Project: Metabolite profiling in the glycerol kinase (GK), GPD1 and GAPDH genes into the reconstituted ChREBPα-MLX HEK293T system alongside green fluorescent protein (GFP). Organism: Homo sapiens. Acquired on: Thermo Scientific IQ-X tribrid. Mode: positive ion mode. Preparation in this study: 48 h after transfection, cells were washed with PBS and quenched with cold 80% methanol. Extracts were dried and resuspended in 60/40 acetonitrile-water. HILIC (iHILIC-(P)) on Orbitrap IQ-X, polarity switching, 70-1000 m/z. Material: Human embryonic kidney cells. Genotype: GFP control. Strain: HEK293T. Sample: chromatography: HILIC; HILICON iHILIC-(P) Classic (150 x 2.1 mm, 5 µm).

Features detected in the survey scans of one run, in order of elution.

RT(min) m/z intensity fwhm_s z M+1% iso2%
5.80 446.055 1.8e5 9 - - -
5.80 171.138 1.7e5 40 - - -
5.80 707.077 1.7e5 14 - - -
5.80 285.048 1.7e5 11 - - -
5.80 74.096 1.6e5 37 - - -
5.80 99.055 1.5e5 35 - - -
5.80 208.170 1.5e5 31 1 18 -
5.80 444.058 1.5e5 9 - - -
5.80 181.038 1.5e5 12 - - -
5.80 283.051 1.4e5 9 - - -
5.80 336.054 1.3e5 20 - - -
5.80 279.094 1.3e5 40 - - -
5.80 448.052 1.3e5 8 - - -
5.80 273.080 1.3e5 8 - - -
5.80 287.045 1.2e5 9 - - -
5.80 658.068 1.2e5 8 - - -
5.80 503.052 1.0e5 6 - - -
5.80 182.191 9.5e4 40 - - -
5.80 88.076 9.4e4 38 - - -
5.80 550.064 9.2e4 9 1 57 -
5.80 371.316 9.2e4 9 - - -
5.80 342.045 9.0e4 19 - - -
5.80 660.065 8.8e4 8 - - -
5.80 241.082 8.8e4 6 - - -
5.80 732.000 8.7e4 9 - - -
5.80 495.064 8.5e4 9 - - -
5.80 245.150 8.3e4 34 - - -
5.80 207.124 8.2e4 31 - - -
5.80 393.052 8.1e4 17 - - -
5.80 391.055 8.1e4 16 - - -
5.80 210.076 8.1e4 6 - - -
5.80 308.092 7.3e4 12 - - -
5.80 874.075 7.1e4 6 1 59 -
5.80 298.022 7.1e4 9 - - -
5.80 114.055 7.0e4 41 - - -
5.80 120.102 6.9e4 29 - - -
5.80 442.060 6.0e4 9 - - -
5.80 352.054 5.8e4 8 - - -
5.80 365.208 5.8e4 12 - - -
5.80 296.065 5.8e4 8 - - -
5.80 556.056 5.8e4 8 - - -
5.80 103.956 5.7e4 9 - - -
5.80 82.053 5.5e4 29 - - -
5.80 358.198 5.3e4 15 - - -
5.80 132.066 5.2e4 28 - - -
5.80 289.042 5.1e4 11 - - -
5.80 146.081 5.1e4 23 - - -
5.80 400.245 4.8e4 8 - - -
5.80 240.098 4.7e4 8 - - -
5.80 200.184 4.6e4 35 - - -
5.80 88.064 4.6e4 15 - - -
5.80 149.023 4.4e4 32 - - -
5.80 226.144 4.3e4 37 - - -
5.80 383.218 4.1e4 9 - - -
5.80 239.039 3.9e4 8 - - -
5.80 395.048 3.9e4 15 - - -
5.80 873.076 3.7e4 12 - - -
5.80 145.986 3.7e4 25 - - -
5.80 450.049 3.6e4 9 - - -
5.80 102.091 3.4e4 18 - - -
5.83 141.066 4.2e5 11 1 8 -
5.83 112.896 2.9e5 14 - - -
5.83 261.091 2.8e5 9 - - -
5.83 96.922 2.5e5 6 - - -
5.83 218.049 1.9e5 9 - - -
5.83 217.082 1.6e5 15 - - -
5.83 313.131 1.4e5 8 - - -
5.83 121.966 1.2e5 26 - - -
5.83 202.180 1.1e5 18 - - -
5.83 367.151 9.8e4 9 - - -
5.83 733.998 9.7e4 9 - - -
5.83 180.087 8.7e4 15 - - -
5.83 129.102 7.8e4 8 - - -
5.83 354.103 7.5e4 11 - - -
5.83 114.893 7.3e4 16 - - -
5.83 257.050 6.2e4 8 - - -
5.83 275.124 5.9e4 8 - - -
5.83 200.176 5.8e4 6 - - -
5.83 295.006 5.8e4 9 - - -
5.83 338.343 5.4e4 12 - - -
5.83 188.129 5.3e4 11 - - -
5.83 151.097 5.0e4 34 - - -
5.83 125.000 4.7e4 19 - - -
5.83 174.076 4.6e4 29 - - -
5.83 147.113 4.6e4 40 - - -
5.83 168.077 4.3e4 22 - - -
5.83 737.992 4.2e4 15 - - -
5.83 872.078 4.1e4 9 - - -
5.83 88.022 4.0e4 43 - - -
5.83 176.092 3.7e4 23 - - -
5.85 204.135 5.2e5 12 1 9 -
5.85 74.024 2.6e5 9 - - -
5.85 100.022 2.0e5 8 - - -
5.85 170.103 8.3e4 8 - - -
5.85 164.038 7.6e4 9 - - -
5.85 195.048 7.1e4 11 - - -
5.85 81.034 7.1e4 8 - - -
5.85 130.032 6.0e4 11 - - -
5.85 178.034 5.4e4 11 - - -
5.85 270.134 3.8e4 6 - - -
5.85 232.044 3.5e4 23 - - -
5.88 191.032 2.0e5 6 - - -
5.88 194.057 1.1e5 9 - - -
5.88 194.059 1.0e5 11 - - -
5.88 172.037 6.7e4 11 - - -
5.88 112.022 4.5e4 11 - - -
5.88 351.087 4.1e4 6 - - -
5.88 254.102 3.9e4 14 - - -
5.90 232.004 2.0e5 9 - - -
5.90 216.030 1.9e5 11 - - -
5.90 106.050 1.8e5 8 - - -
5.90 234.078 1.5e5 15 - - -
5.90 170.081 1.0e5 14 - - -
5.90 212.083 6.2e4 22 - - -
5.90 204.029 5.8e4 9 - - -
5.90 167.070 5.6e4 11 - - -
5.90 277.062 5.5e4 11 - - -
5.90 165.065 4.1e4 9 - - -
5.90 388.155 3.9e4 11 - - -
5.90 182.067 3.9e4 8 - - -
5.90 156.042 3.7e4 8 - - -
5.90 366.167 3.6e4 8 - - -
5.93 239.106 6.2e5 8 - - -
5.93 276.119 4.0e5 8 1 12 -
5.93 277.086 3.2e5 8 1 10 -
5.93 235.093 2.8e5 6 - - -
5.93 199.072 2.3e5 8 - - -
5.93 147.077 1.9e5 12 - - -
5.93 205.119 1.5e5 15 - - -
5.93 257.125 1.4e5 9 - - -
5.93 800.350 1.3e5 8 - - -
5.93 172.133 1.3e5 8 - - -
5.93 294.119 9.9e4 8 - - -
5.93 301.151 8.8e4 9 - - -
5.93 273.049 8.6e4 6 - - -
5.93 212.086 6.5e4 20 - - -
5.93 257.075 5.6e4 6 - - -
5.93 250.082 5.0e4 12 - - -
5.93 357.178 4.5e4 8 - - -
5.93 762.592 4.0e4 8 - - -
5.93 307.166 3.5e4 6 - - -
5.95 218.114 5.3e5 9 1 8 -
5.95 190.108 2.6e5 11 - - -
5.95 272.090 1.7e5 8 - - -
5.95 84.081 1.5e5 9 - - -
5.95 406.183 8.4e4 15 - - -
5.95 80.050 8.4e4 11 - - -
5.95 340.162 7.5e4 8 - - -
5.95 324.105 7.2e4 6 - - -
5.95 356.219 6.5e4 6 - - -
5.95 214.949 5.8e4 6 - - -
5.95 288.067 5.6e4 6 - - -
5.95 118.099 4.7e4 6 - - -
5.95 191.103 4.4e4 6 - - -
5.95 230.923 4.0e4 8 - - -
5.98 394.183 5.6e5 9 1 14 -
5.98 158.118 4.6e5 15 1 10 -
5.98 175.072 4.3e5 8 - - -
5.98 158.045 3.2e5 8 - - -
5.98 80.948 3.0e5 6 - - -
5.98 432.138 1.1e5 9 - - -
5.98 196.064 1.1e5 6 - - -
5.98 177.087 1.1e5 8 - - -
5.98 279.101 8.4e4 6 - - -
5.98 73.078 8.3e4 6 - - -
5.98 162.113 6.2e4 8 - - -
5.98 96.081 5.6e4 6 - - -
5.98 118.425 4.5e4 8 - - -
5.98 117.749 4.4e4 6 - - -
5.98 315.167 3.9e4 8 - - -
6.00 160.133 1.4e5 6 - - -
6.00 173.092 1.3e5 23 - - -
6.00 118.097 6.9e4 8 - - -
6.00 416.164 6.6e4 6 - - -
6.00 122.027 5.8e4 25 - - -
6.00 222.109 3.7e4 6 - - -
6.06 327.159 6.1e5 9 - - -
6.08 154.026 6.1e5 9 - - -
6.08 420.198 5.8e5 38 - - -
6.08 116.086 5.5e5 13 - - -
6.08 133.105 5.3e5 9 - - -
6.08 81.045 5.1e5 12 - - -
6.10 71.062 1.7e5 13 - - -
6.15 142.086 2.6e5 15 - - -
6.15 261.145 2.5e5 19 - - -
6.18 266.056 1.9e5 16 - - -
6.20 250.051 6.7e5 13 - - -
6.20 146.980 6.1e5 40 - - -
6.20 116.088 5.5e5 12 - - -
6.20 218.114 4.0e5 10 - - -
6.20 289.237 3.5e5 4 - - -
6.20 247.129 3.4e5 4 - - -
6.20 219.019 2.7e5 7 - - -
6.22 208.048 2.9e5 6 - - -
6.22 116.057 1.4e5 7 - - -
6.25 146.093 5.1e5 6 - - -
6.25 130.159 3.2e5 7 - - -
6.25 206.103 3.1e5 4 - - -
6.25 658.068 1.6e5 7 - - -
6.25 721.056 1.6e5 16 - - -
6.25 298.097 1.6e5 10 - - -
6.25 660.064 1.5e5 7 - - -
6.25 190.108 1.5e5 10 - - -
6.25 171.090 1.4e5 7 - - -
6.25 556.055 1.3e5 7 - - -
6.25 442.060 1.3e5 9 - - -
6.25 243.134 1.2e5 7 - - -
6.25 662.061 1.1e5 9 - - -
6.25 99.055 1.0e5 16 - - -
6.25 603.068 8.3e4 9 - - -
6.25 216.123 7.3e4 9 - - -
6.25 278.117 6.5e4 6 - - -
6.25 495.064 5.8e4 12 - - -
6.27 552.061 2.3e5 13 - - -
6.27 248.125 1.1e5 6 - - -
6.27 112.896 9.1e4 18 - - -
6.30 144.102 5.9e5 12 - - -
6.30 234.079 5.5e5 9 1 11 -
6.30 97.029 5.0e5 6 - - -
6.30 177.044 4.7e5 16 - - -
6.30 143.082 4.2e5 12 - - -
6.30 99.044 3.7e5 6 - - -
6.30 204.087 3.7e5 7 - - -
6.30 163.060 2.9e5 4 - - -
6.30 501.055 2.5e5 9 - - -
6.30 168.066 2.2e5 9 - - -
6.30 497.061 2.0e5 9 - - -
6.30 874.075 1.7e5 9 1 81 -
6.30 186.076 1.5e5 7 - - -
6.30 159.051 1.4e5 6 - - -
6.30 189.124 1.4e5 7 - - -
6.30 184.074 1.3e5 18 - - -
6.30 247.075 1.3e5 4 - - -
6.30 241.155 1.2e5 9 - - -
6.30 172.133 1.1e5 9 - - -
6.30 550.064 1.1e5 9 - - -
6.30 551.063 1.1e5 15 - - -
6.30 555.057 1.0e5 4 - - -
6.30 872.078 9.6e4 11 - - -
6.30 391.055 9.2e4 14 - - -
6.30 228.088 8.6e4 6 - - -
6.30 204.143 8.6e4 6 - - -
6.30 109.029 8.1e4 4 - - -
6.30 188.074 7.6e4 6 - - -
6.30 167.082 7.3e4 14 - - -
6.30 871.079 6.9e4 6 - - -
6.30 735.995 5.6e4 12 - - -
6.30 656.071 5.4e4 6 - - -
6.30 205.097 5.3e4 14 - - -
6.30 306.264 5.2e4 12 - - -
6.30 158.118 5.1e4 11 - - -
6.30 151.097 4.9e4 9 - - -
6.30 101.023 4.6e4 6 - - -
6.30 79.229 4.6e4 14 - - -
6.30 232.155 4.3e4 11 - - -
6.30 80.050 4.2e4 9 - - -
6.30 79.007 4.1e4 6 - - -
6.32 179.041 5.0e5 16 - - -
6.32 133.061 4.7e5 7 - - -
6.32 340.048 2.7e5 16 - - -
6.32 147.077 2.6e5 25 - - -
6.32 259.075 2.4e5 7 - - -
6.32 446.055 2.3e5 18 - - -
6.32 444.058 2.2e5 16 - - -
6.32 707.077 2.2e5 16 - - -
6.32 230.114 2.1e5 6 - - -
6.32 181.038 1.9e5 16 - - -
6.32 285.048 1.8e5 16 - - -
6.32 115.050 1.6e5 6 - - -
6.32 336.054 1.6e5 16 - - -
6.32 554.059 1.5e5 16 - - -
6.32 287.045 1.4e5 16 - - -
6.32 553.060 1.3e5 14 - - -
6.32 239.139 1.3e5 15 - - -
6.32 146.027 1.3e5 22 - - -
6.32 121.966 1.3e5 41 - - -
6.32 605.064 1.2e5 7 - - -
6.32 342.045 1.1e5 15 - - -
6.32 100.076 1.0e5 12 - - -
6.32 122.027 8.6e4 4 - - -
6.32 174.076 6.5e4 12 - - -
6.32 386.147 6.1e4 6 - - -
6.32 160.080 6.0e4 11 - - -
6.32 261.091 5.8e4 9 - - -
6.32 126.055 5.6e4 12 - - -
6.32 181.061 5.5e4 12 - - -
6.32 339.050 5.5e4 6 - - -
6.32 389.058 5.2e4 12 - - -
6.32 293.081 5.1e4 11 - - -
6.32 232.118 4.5e4 9 - - -
6.32 417.271 4.5e4 6 - - -
6.32 737.991 4.4e4 11 - - -
6.32 212.165 4.0e4 7 - - -
6.32 185.092 3.5e4 12 - - -
6.32 273.109 3.4e4 9 - - -
6.35 278.124 3.1e5 8 1 11 -
6.35 260.113 1.1e5 8 - - -
6.35 234.109 8.7e4 9 - - -
6.35 176.038 4.9e4 12 - - -
6.35 158.093 4.5e4 6 - - -
6.37 80.948 6.9e5 5 - - -
6.37 96.922 2.9e5 6 - - -
6.37 244.130 2.5e5 8 1 12 -
6.37 718.024 1.2e5 5 - - -
6.37 720.020 1.0e5 9 - - -
6.37 716.027 9.5e4 11 - - -
6.37 181.999 8.6e4 8 - - -
6.37 183.996 8.5e4 9 - - -
6.37 205.127 8.3e4 15 - - -
6.37 178.087 3.6e4 9 - - -
6.37 87.044 3.5e4 8 - - -
6.40 203.103 3.1e5 9 1 9 -
6.40 290.117 1.6e5 11 - - -
6.40 157.025 1.5e5 6 - - -
6.40 153.041 6.3e4 6 - - -
6.40 395.049 4.3e4 12 - - -
6.40 378.098 3.7e4 6 - - -
6.42 338.051 3.1e5 16 - - -
6.42 786.166 3.1e5 8 1 33 -
6.42 202.083 8.1e4 6 - - -
6.42 285.084 4.6e4 9 - - -
6.42 123.079 3.5e4 12 - - -
6.45 229.155 3.4e5 11 - - -
6.45 148.061 9.7e4 14 - - -
6.45 274.093 9.0e4 8 - - -
6.45 88.064 6.3e4 12 - - -
6.45 105.090 6.1e4 12 - - -
6.45 232.044 5.6e4 11 - - -
6.45 143.064 4.1e4 12 - - -
6.47 130.050 5.4e5 18 - - -
6.47 344.135 3.0e5 6 - - -
6.47 244.095 2.8e5 6 - - -
6.47 116.066 2.0e5 13 - - -
6.47 144.066 1.6e5 25 - - -
6.47 222.098 1.5e5 6 - - -
6.47 129.055 1.4e5 15 - - -
6.47 84.044 7.0e4 16 - - -
6.50 204.098 6.0e5 6 - - -
6.50 173.021 5.0e5 6 - - -
6.50 265.086 4.9e5 4 - - -
6.50 298.097 4.3e5 6 - - -
6.50 230.114 4.2e5 4 - - -
6.50 233.114 3.5e5 12 - - -
6.50 186.088 3.4e5 6 - - -
6.50 220.037 3.4e5 6 - - -
6.50 410.178 3.4e5 6 - - -
6.50 270.120 2.7e5 6 - - -
6.50 259.129 2.6e5 4 - - -
6.50 279.101 2.4e5 4 - - -
6.50 91.054 2.2e5 6 - - -
6.50 295.096 2.1e5 12 - - -
6.50 152.082 1.5e5 6 - - -
6.50 451.204 1.2e5 6 - - -
6.50 109.076 7.3e4 7 - - -
6.50 95.049 6.9e4 6 - - -
6.50 123.964 5.7e4 16 - - -
6.50 104.053 4.2e4 15 - - -
6.52 148.097 6.3e5 9 - - -
6.52 162.101 5.3e5 7 - - -
6.52 176.092 4.6e5 4 - - -
6.52 275.135 4.5e5 6 - - -
6.52 102.091 4.0e5 12 - - -
6.52 279.119 3.7e5 9 - - -
6.52 226.045 3.5e5 4 - - -
6.52 190.082 2.6e5 6 - - -
6.52 183.078 2.5e5 6 - - -
6.52 301.053 2.5e5 9 - - -
6.52 183.079 2.4e5 6 - - -
6.52 126.092 2.1e5 6 - - -
6.52 228.038 2.0e5 7 - - -
6.52 306.077 1.7e5 16 - - -
6.52 171.090 1.6e5 9 - - -
6.52 291.119 1.1e5 7 - - -
6.52 122.027 1.1e5 10 - - -
6.52 84.081 1.1e5 10 - - -
6.52 103.956 9.2e4 16 - - -
6.52 135.068 9.1e4 6 - - -
6.55 162.125 6.0e5 10 - - -
6.55 250.051 3.4e5 7 - - -
6.55 227.079 3.0e5 4 - - -
6.55 162.658 1.9e5 9 - - -
6.55 161.570 1.7e5 9 - - -
6.55 116.144 8.1e4 10 - - -
6.55 88.022 6.1e4 13 - - -
6.57 102.128 6.1e5 21 - - -
6.57 323.218 6.0e5 6 - - -
6.57 221.043 3.9e5 9 - - -
6.57 259.093 2.3e5 6 - - -
6.57 76.039 2.1e5 9 - - -
6.57 316.151 2.0e5 9 - - -
6.57 245.113 2.0e5 15 - - -
6.57 352.178 1.8e5 6 - - -
6.57 231.080 1.3e5 7 - - -
6.57 395.134 9.3e4 4 - - -
6.57 388.058 8.5e4 10 - - -
6.57 235.129 7.8e4 9 - - -
6.60 161.092 4.4e5 9 - - -
6.60 219.098 4.3e5 7 - - -
6.60 264.108 2.7e5 7 - - -
6.60 275.070 1.1e5 9 - - -
